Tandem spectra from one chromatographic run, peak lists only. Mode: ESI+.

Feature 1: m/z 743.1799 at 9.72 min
215.1492|185
273.1854|181
301.2057|188
389.2487|195
405.2496|278
547.3754|183
591.3914|181
686.4593|307
686.8058|729
687.1363|1000
687.4708|768
716.8183|232
721.4804|188
739.5115|237
740.1578|224
740.5010|537
740.8323|375
741.5018|415

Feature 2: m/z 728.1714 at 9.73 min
89.0618|174
99.0783|281
115.0731|174
117.0891|147
351.2235|158
359.2340|223
389.2509|149
445.2723|195
482.3024|166
553.3699|132
685.9521|191
701.8001|294
702.1424|170
724.8214|229
725.4836|1000
725.8207|803
726.1516|956
726.4756|494

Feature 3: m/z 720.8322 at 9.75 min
117.0911|113
291.2210|66
447.2948|122
667.4584|71
668.1266|86
701.4747|112
701.8259|70
702.1449|68
716.4859|91
716.8231|468
717.1542|706
717.4900|547
717.8253|109
718.4749|81
718.7155|89
719.1826|78
719.2236|85
720.8234|1000

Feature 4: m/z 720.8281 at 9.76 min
99.0814|63
101.0947|104
117.0905|61
175.1333|73
233.1755|69
563.3678|54
667.4594|61
701.4789|75
701.8106|164
702.1498|55
716.8212|323
717.1529|505
717.4902|280
718.0137|52
718.5104|54
718.9838|54
719.2209|54
720.8236|1000

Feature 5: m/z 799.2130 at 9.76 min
115.0758|59
175.1350|68
215.1477|68
379.7465|50
686.7937|51
687.1451|49
716.4888|50
745.5020|50
750.1714|108
750.5195|73
794.8671|163
795.2010|312
795.5413|212
795.8838|58
796.5844|55
797.2224|104
797.5400|82
799.2091|1000

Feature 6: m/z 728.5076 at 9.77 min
99.0813|416
115.0741|340
117.0908|1000
175.1333|587
243.1572|306
305.8820|337
466.2968|340
467.3115|526
489.3250|378
496.3310|320
686.7982|357
725.4930|801
725.8238|570
726.0035|292
726.1552|739
726.4751|357
726.5114|426
726.8115|309

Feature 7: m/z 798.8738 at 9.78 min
233.1754|70
261.1666|76
686.8030|139
687.1365|170
687.4812|64
702.4813|78
744.8233|76
750.1711|65
794.5329|337
794.8670|451
795.2037|419
795.5396|286
796.2156|68
796.5529|78
796.8098|80
797.2158|71
797.2546|63
798.8729|1000

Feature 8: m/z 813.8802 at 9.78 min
115.0745|56
117.0896|49
157.1214|35
505.3427|57
585.4400|37
701.8214|41
755.1776|72
759.5042|38
765.1786|52
794.5522|38
809.2150|40
809.8679|36
810.2096|36
810.5598|69
811.5674|78
811.9177|62
812.2290|116
813.8848|1000

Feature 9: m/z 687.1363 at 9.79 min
99.0822|13
101.0957|9
115.0751|13
117.0903|22
175.1330|15
186.1256|13
233.1736|14
244.1639|8
247.8336|11
273.1918|11
313.1996|9
438.2899|11
447.2905|10
467.3084|8
679.4613|14
685.1550|13
685.4526|18
687.1360|1000

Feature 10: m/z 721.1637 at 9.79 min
81.0325|36
108.0851|39
117.0892|61
157.1001|34
301.2015|57
505.3330|34
667.7933|35
679.4692|46
687.4747|33
701.4768|51
701.8123|48
702.1473|43
717.1541|115
717.4993|71
717.8358|34
718.4770|48
719.5021|86
721.1584|1000

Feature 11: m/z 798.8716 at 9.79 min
99.0822|57
448.2940|57
493.3303|62
535.3520|52
561.3683|49
568.3837|63
686.7946|57
687.4716|66
701.4786|83
706.4741|58
750.5096|51
794.5342|113
794.8699|489
795.2040|267
795.5299|161
795.8713|74
797.2236|143
798.8702|1000

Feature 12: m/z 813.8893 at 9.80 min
117.0910|30
157.1238|34
175.1297|33
687.1357|44
701.4818|32
701.8268|35
755.1791|44
765.1830|39
809.5515|63
809.8787|41
810.8739|40
811.2141|33
811.5546|43
811.8840|32
812.0630|44
812.2253|32
812.3113|39
813.8817|1000

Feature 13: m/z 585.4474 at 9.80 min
80.9476|69
97.0652|39
175.0535|42
197.0103|47
209.0342|39
222.1656|46
223.0615|47
312.9944|46
471.3815|44
525.8779|37
529.3915|55
530.4117|42
564.4882|46
576.7804|37
582.3843|46
582.6091|51
583.1246|42
585.4470|1000

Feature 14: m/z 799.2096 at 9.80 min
101.0960|42
175.1349|45
273.1739|33
291.1800|39
389.2544|43
532.8810|41
686.8027|79
692.9420|38
736.1672|59
744.8328|65
750.1771|39
794.8705|68
795.2026|58
795.5471|120
797.2256|73
797.4277|33
797.5574|159
799.2059|1000

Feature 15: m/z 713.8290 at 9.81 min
99.0793|201
117.0924|244
157.1206|207
175.1333|348
215.1462|340
233.1749|374
243.1575|193
267.1844|213
431.2773|242
489.3184|228
563.3823|210
679.4446|182
710.4816|334
710.8084|799
711.1404|690
711.4796|1000
711.8138|369
712.1463|244

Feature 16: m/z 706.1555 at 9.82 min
117.0910|61
157.1148|72
243.1598|62
313.2191|61
447.3050|65
563.3759|60
686.8130|160
687.1389|208
687.4713|169
701.8180|126
702.1475|743
702.4799|1000
702.8140|583
703.1525|100
703.5068|71
703.7323|64
703.8328|63
706.1477|389

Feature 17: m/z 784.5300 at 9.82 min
157.1223|52
197.1117|64
505.3524|42
563.3719|49
687.4731|62
725.8321|45
729.4832|43
735.4976|80
765.1959|52
780.1857|102
780.5324|323
780.8707|210
781.1970|92
781.5209|81
781.8814|57
782.5460|57
782.8839|69
784.5317|1000

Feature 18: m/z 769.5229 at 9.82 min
99.0806|85
108.0850|60
117.0892|55
321.2002|54
687.4743|54
716.1682|64
721.1385|59
750.5083|103
765.1968|171
765.5179|1000
765.8546|653
766.1911|409
766.5255|133
767.0039|69
767.1823|76
767.5608|62
767.8915|61
769.5217|694

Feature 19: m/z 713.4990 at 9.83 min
115.0754|218
117.0904|438
175.1294|210
233.1774|486
267.1742|239
301.1990|317
380.2387|239
409.2675|535
467.8084|228
687.1335|422
687.4647|292
709.7371|302
709.9834|502
710.8135|860
711.0045|290
711.1447|1000
711.4769|459
711.8098|376

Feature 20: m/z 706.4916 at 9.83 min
99.0816|237
117.0930|184
175.1332|202
186.1268|139
233.1751|121
389.2517|103
447.2928|127
563.3651|109
686.8015|464
687.1346|427
687.4703|242
702.1428|118
702.4797|300
702.8152|1000
703.1485|106
703.4650|136
704.7983|191
706.4878|942

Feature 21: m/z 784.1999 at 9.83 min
179.1183|56
233.1787|70
290.2024|45
447.2931|57
621.4295|60
687.1514|42
721.1676|58
726.1559|46
735.4944|80
735.8306|83
736.1551|66
779.8600|200
780.1920|404
780.5291|308
780.8629|149
781.5514|75
782.5401|125
784.1984|1000

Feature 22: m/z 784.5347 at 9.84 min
518.8452|35
687.1384|53
706.1619|35
725.7649|28
736.1760|35
737.4926|30
765.5302|32
766.1824|42
779.7841|30
780.1763|58
780.5231|124
780.8683|67
781.2054|41
781.5386|46
782.2055|30
782.5612|73
782.8704|57
784.5320|1000

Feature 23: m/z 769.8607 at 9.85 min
306.1971|35
320.8952|39
372.2433|36
389.2569|41
450.4763|37
505.3099|42
561.3572|42
737.5114|45
750.8380|132
765.5278|82
765.8567|219
766.1776|158
766.5164|136
766.8607|70
767.5369|44
767.8725|35
768.2089|47
769.8542|1000

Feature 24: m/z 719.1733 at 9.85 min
115.0760|156
117.0914|232
157.1207|248
175.1334|160
215.1469|232
233.1778|305
267.1794|154
273.1894|230
447.2899|211
467.3059|163
505.3349|168
679.4621|122
716.1492|991
716.4886|1000
716.8224|771
717.1553|512
717.4877|292
719.1680|213

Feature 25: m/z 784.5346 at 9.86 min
117.0918|24
175.1339|31
176.1355|25
453.7804|22
721.5011|25
726.1571|46
730.1559|33
736.1730|22
765.8529|22
779.8504|25
780.1936|32
780.5315|78
780.8651|58
781.2437|32
781.5233|22
782.5578|91
782.8716|47
784.5302|1000

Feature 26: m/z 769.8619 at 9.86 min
99.0821|49
115.0763|48
157.1227|76
351.2348|50
402.2654|61
563.3725|57
721.5018|52
735.8474|57
750.1601|54
750.4952|77
750.8371|76
765.5307|71
765.8486|158
766.1895|124
766.2487|52
766.5234|84
768.2073|53
769.8551|1000

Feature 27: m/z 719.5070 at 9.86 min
99.0800|430
108.0851|650
115.0749|223
117.0911|596
157.1200|294
175.1326|314
215.1424|246
253.8449|217
389.2578|369
489.3246|265
505.3311|214
621.4144|324
679.4594|550
716.1494|841
716.4893|1000
716.8132|343
717.1645|317
717.7161|278

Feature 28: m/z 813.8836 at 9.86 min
272.1776|24
351.2421|25
438.7969|30
687.1337|25
720.8356|32
750.5096|24
754.1966|25
754.8655|35
755.1946|27
759.8491|27
769.5078|27
809.5539|32
809.8776|43
811.2248|25
811.5624|39
811.8804|44
812.2231|61
813.8828|1000

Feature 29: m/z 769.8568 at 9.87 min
99.0825|30
101.0968|51
117.0897|58
267.1757|30
720.8307|29
721.4815|47
735.5065|34
750.1747|34
750.5150|42
765.1910|39
765.8539|232
766.1893|119
766.2772|31
766.5194|91
767.5322|34
767.8633|33
768.2054|123
769.8560|1000

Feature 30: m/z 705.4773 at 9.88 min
108.0853|65
117.0917|70
166.1256|74
175.1334|61
215.1470|48
233.1756|53
331.2143|44
447.2792|46
686.8044|72
687.1348|72
701.4797|162
701.8096|1000
702.1453|843
702.2226|45
702.4791|389
702.8083|126
703.8156|51
705.4752|412
